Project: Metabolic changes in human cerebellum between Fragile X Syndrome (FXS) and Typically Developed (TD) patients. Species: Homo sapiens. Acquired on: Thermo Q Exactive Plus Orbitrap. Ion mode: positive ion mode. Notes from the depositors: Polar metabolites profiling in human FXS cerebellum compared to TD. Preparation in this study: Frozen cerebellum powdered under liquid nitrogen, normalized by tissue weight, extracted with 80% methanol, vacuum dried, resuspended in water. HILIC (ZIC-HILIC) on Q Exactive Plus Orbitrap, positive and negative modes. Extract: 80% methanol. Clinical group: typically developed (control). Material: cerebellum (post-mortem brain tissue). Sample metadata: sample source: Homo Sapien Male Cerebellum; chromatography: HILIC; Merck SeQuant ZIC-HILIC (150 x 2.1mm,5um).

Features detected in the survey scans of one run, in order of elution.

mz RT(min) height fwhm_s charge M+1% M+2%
187.096 15.74 2.5e4 15 - - -
201.976 15.74 2.4e4 12 - - -
120.102 15.76 3.5e4 51 - - -
274.274 15.76 3.4e4 57 - - -
195.088 15.76 2.8e4 33 - - -
686.200 15.76 2.6e4 15 - - -
258.206 15.78 3.8e4 48 - - -
125.107 15.78 3.1e4 32 - - -
284.961 15.78 2.6e4 7 - - -
263.081 15.78 2.4e4 38 - - -
154.123 15.81 3.0e4 16 - - -
164.107 15.81 2.9e4 33 - - -
129.066 15.81 2.8e4 16 - - -
184.133 15.81 2.8e4 26 - - -
228.123 15.81 2.8e4 28 - - -
286.958 15.81 2.8e4 55 - - -
225.185 15.81 2.5e4 17 - - -
219.027 15.81 2.4e4 15 - - -
126.078 15.83 3.1e4 26 - - -
294.227 15.86 2.9e4 16 - - -
102.055 15.86 2.7e4 17 - - -
192.138 15.86 2.7e4 20 - - -
98.985 15.88 2.9e4 22 - - -
112.018 15.88 2.2e4 9 - - -
308.279 15.91 3.1e4 26 - - -
100.040 15.91 3.1e4 7 - - -
124.112 15.91 2.4e4 17 - - -
119.957 15.93 3.2e4 23 - - -
153.102 15.93 2.9e4 13 - - -
748.350 15.95 6.0e4 35 - - -
144.066 15.95 3.1e4 26 - - -
213.185 15.95 2.3e4 13 - - -
776.066 16.00 4.6e4 12 - - -
313.176 16.00 3.3e4 9 - - -
206.139 16.00 2.3e4 19 - - -
115.954 16.03 3.0e4 20 - - -
160.116 16.03 2.5e4 26 - - -
208.133 16.03 2.4e4 13 - - -
686.200 16.05 2.2e4 9 - - -
189.122 16.08 3.2e4 22 - - -
164.092 16.08 3.1e4 23 - - -
132.981 16.10 3.0e4 10 - - -
174.149 16.10 2.2e4 9 - - -
212.105 16.12 5.4e4 10 - - -
74.100 16.15 3.0e4 19 - - -
325.220 16.17 3.1e4 60 - - -
149.096 16.17 2.4e4 7 - - -
98.060 16.20 2.2e4 7 - - -
418.380 16.22 2.2e4 6 - - -
212.033 16.24 2.9e4 12 - - -
98.985 16.24 2.2e4 13 - - -
112.095 16.29 3.0e4 32 - - -
97.065 16.32 3.1e4 46 - - -
224.958 16.37 2.6e4 10 - - -
